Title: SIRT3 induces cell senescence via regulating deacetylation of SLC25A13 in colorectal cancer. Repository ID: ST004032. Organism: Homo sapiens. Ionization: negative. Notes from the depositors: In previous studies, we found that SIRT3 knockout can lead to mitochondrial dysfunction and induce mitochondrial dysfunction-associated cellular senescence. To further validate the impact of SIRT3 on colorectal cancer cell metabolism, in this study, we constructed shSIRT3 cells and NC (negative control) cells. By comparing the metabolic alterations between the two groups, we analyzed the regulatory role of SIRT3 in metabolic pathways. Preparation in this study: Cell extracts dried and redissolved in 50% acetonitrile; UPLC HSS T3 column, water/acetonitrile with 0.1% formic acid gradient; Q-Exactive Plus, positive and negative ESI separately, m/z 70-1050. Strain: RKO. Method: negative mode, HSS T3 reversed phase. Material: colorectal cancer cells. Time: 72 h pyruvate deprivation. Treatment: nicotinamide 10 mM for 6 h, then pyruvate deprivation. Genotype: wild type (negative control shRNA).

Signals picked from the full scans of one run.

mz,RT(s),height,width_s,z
89.0497,148,1.6e5,23,-
167.0192,149,1.6e6,17,-
121.0276,149,1.5e6,49,-
192.9881,149,8.7e5,26,-
158.0804,149,7.8e5,114,-
185.0551,149,3.4e5,9,-
254.9888,149,3.1e5,27,-
224.9257,149,2.3e5,11,-
348.9475,149,1.6e5,14,-
115.0017,151,1.1e6,26,-
264.9248,151,1.7e5,5,-
135.0250,152,1.3e6,14,-
279.9523,152,1.3e6,25,-
135.0797,152,6.7e5,16,-
262.9278,152,4.9e5,20,-
128.0284,152,4.6e5,15,-
402.9931,152,4.3e5,103,-
126.0290,152,4.0e5,53,-
134.0215,152,4.0e5,21,-
134.8927,152,3.1e5,24,-
257.9920,152,2.2e5,13,-
271.0049,153,8.8e5,28,-
275.9578,153,4.1e5,24,-
628.5555,153,3.9e5,12,-
344.0128,153,3.4e5,17,-
161.0630,153,2.9e5,8,-
251.9574,153,2.9e5,14,-
204.0204,153,2.6e5,14,-
206.0477,153,2.6e5,9,-
273.9645,153,2.5e5,4,-
726.9709,153,2.0e5,9,-
116.0334,154,1.4e6,48,-
151.0243,154,9.8e5,17,-
142.0490,154,9.3e5,111,-
96.8361,154,6.7e5,4,-
354.0417,154,5.6e5,15,-
244.9614,154,3.4e5,11,-
295.8713,154,3.3e5,16,-
185.0299,154,3.1e5,13,-
127.9860,154,2.7e5,7,-
150.0164,154,2.4e5,9,-
229.0104,154,2.3e5,5,-
96.0184,154,2.1e5,10,-
197.0298,154,1.6e5,8,-
213.0113,155,2.0e6,17,-
101.0225,155,1.9e6,12,-
318.0750,155,1.8e6,23,-
632.5271,155,8.2e5,32,-
325.9577,155,8.1e5,25,-
247.9928,155,8.0e5,19,-
298.9043,155,5.5e5,14,-
227.9588,155,5.3e5,12,-
694.9597,155,5.0e5,68,1
164.0102,155,4.9e5,15,-
220.0073,155,4.6e5,25,-
293.0505,155,3.8e5,16,-
128.0801,155,3.1e5,12,-
282.9606,155,2.8e5,18,-
315.8943,155,2.3e5,11,-
296.0796,155,2.3e5,29,-
158.0441,155,2.2e5,27,-
253.9067,155,2.1e5,10,-
393.9448,155,2.1e5,13,-
384.9708,155,1.9e5,6,-
191.0293,155,1.9e5,5,-
297.9628,155,1.8e5,15,-
708.0384,155,1.8e5,8,-
346.0102,155,1.7e5,12,-
295.0323,155,1.7e5,6,-
226.0107,156,1.1e6,16,-
233.0067,156,7.3e5,20,-
254.8959,156,5.1e5,14,-
551.1347,156,5.0e5,13,1
268.9620,156,4.2e5,14,-
129.0305,156,3.7e5,11,-
345.9645,156,3.4e5,10,-
309.9879,156,3.3e5,9,-
240.0112,156,2.0e5,8,-
181.0349,156,1.9e6,17,1
115.0017,156,1.9e6,6,-
272.9566,156,1.2e6,16,-
257.0766,156,1.1e6,10,1
135.0336,156,1.1e6,20,-
252.8989,156,8.8e5,12,-
381.9411,156,8.4e5,10,1
234.9548,156,8.1e5,19,-
135.0810,156,6.6e5,8,-
135.0363,156,5.8e5,15,-
284.9252,156,4.9e5,14,-
362.9893,156,4.0e5,11,-
300.9013,156,3.4e5,19,-
251.0409,156,3.1e5,12,-
321.9634,156,3.0e5,24,-
779.0772,156,2.8e5,10,-
265.0695,156,2.7e5,9,-
144.0283,156,2.7e5,18,-
246.0160,156,2.5e5,6,-
275.0258,156,2.5e5,12,-
302.0282,156,2.3e5,5,-
236.9548,156,1.9e5,20,-
108.0184,156,1.9e5,5,-
317.8914,156,1.7e5,7,-
430.9757,156,1.6e5,6,-
135.0347,157,1.3e6,23,-
134.9793,157,7.1e5,14,-
286.8803,157,4.6e5,18,-
231.0972,157,3.4e5,11,-
291.8757,157,3.3e5,20,1
297.8684,157,2.8e5,17,-
513.0731,157,2.6e5,10,-
270.9096,157,2.4e5,14,-
311.0848,157,2.2e5,8,-
587.0276,157,2.0e5,17,-
266.0270,157,2.0e5,7,-
166.0072,157,2.0e5,16,-
228.0475,157,1.7e5,22,-
286.9223,158,4.2e5,14,-
244.0449,158,3.7e5,10,-
124.0133,158,3.6e5,16,-
156.9736,158,2.6e5,23,-
315.9289,158,2.5e5,25,-
319.0785,158,2.4e5,8,-
93.0268,158,2.4e5,10,-
310.1007,158,2.2e5,16,-
135.0416,158,1.7e5,10,-
218.9911,158,1.7e5,5,-
764.0914,159,5.4e5,20,-
96.8355,159,4.4e5,4,-
124.0385,159,4.4e5,530,-
194.9852,159,3.0e5,21,-
182.9894,159,1.7e5,12,-
289.0666,160,7.1e5,15,-
630.0576,160,4.2e5,91,-
275.8441,160,2.9e5,7,-
340.0568,160,2.1e5,18,-
172.9605,160,1.7e5,9,-
204.0320,161,4.0e5,21,-
277.8409,161,2.9e5,11,-
271.0562,161,2.0e5,10,-
656.9875,161,1.9e5,10,-
222.8284,162,3.5e5,16,-
292.9305,162,2.9e5,8,-
198.8068,162,2.5e5,9,-
726.9706,162,2.5e5,9,1
257.8179,163,2.7e5,26,-
187.8719,164,2.1e5,12,-
205.9343,164,1.8e5,7,-
506.9709,164,1.7e5,13,-
300.1188,164,1.7e5,15,-
209.8323,165,4.1e5,8,-
224.8254,165,3.3e5,10,-
969.1283,165,2.6e5,14,-
233.9293,165,2.3e5,63,-
146.9367,165,2.2e5,20,-
150.0542,165,2.2e5,8,-
89.0193,165,1.7e5,5,-
224.9199,165,1.6e5,12,-
168.0648,166,1.1e6,11,1
420.0077,166,4.4e5,19,-
279.8566,166,3.0e5,16,-
277.8595,166,2.6e5,13,-
192.9272,166,2.6e5,18,-
178.9760,166,1.7e5,24,-
236.9283,166,1.6e5,10,-
460.0269,167,2.8e5,21,-
180.9714,167,1.7e5,41,-
134.0453,168,1.6e6,11,1
129.9739,168,3.8e5,154,-
157.0099,168,1.7e5,10,-
725.1053,169,2.3e5,14,-
991.1105,169,1.7e5,12,-
384.0310,170,8.0e5,21,-
430.0361,170,3.7e5,19,-
164.0560,170,3.0e5,12,-
447.0263,170,2.8e5,16,-
241.8828,170,2.7e5,19,-
302.0980,171,7.3e5,19,1
134.8631,171,1.8e5,21,-
162.8916,171,1.7e5,33,-
264.9798,171,1.7e5,32,-
307.0323,172,1.1e6,34,-
147.0280,173,1.2e6,8,-
118.0207,173,6.3e5,9,-
121.0276,174,1.6e6,7,-
127.0130,174,1.6e6,46,1
122.0228,174,1.2e6,32,-
347.0382,175,1.7e6,32,1
364.0805,175,7.6e5,10,1
290.9276,175,5.3e5,16,-
261.9405,175,2.9e5,19,-
308.0358,175,1.8e5,16,-
187.8593,176,5.9e5,19,-
452.0803,176,2.8e5,14,-
294.9215,176,1.8e5,15,-
275.0087,177,6.5e5,35,-
656.0716,177,5.2e5,86,1
251.9116,177,2.0e5,16,-
565.0452,178,1.8e6,90,-
118.0207,178,9.0e5,12,-
132.8659,178,3.5e5,54,-
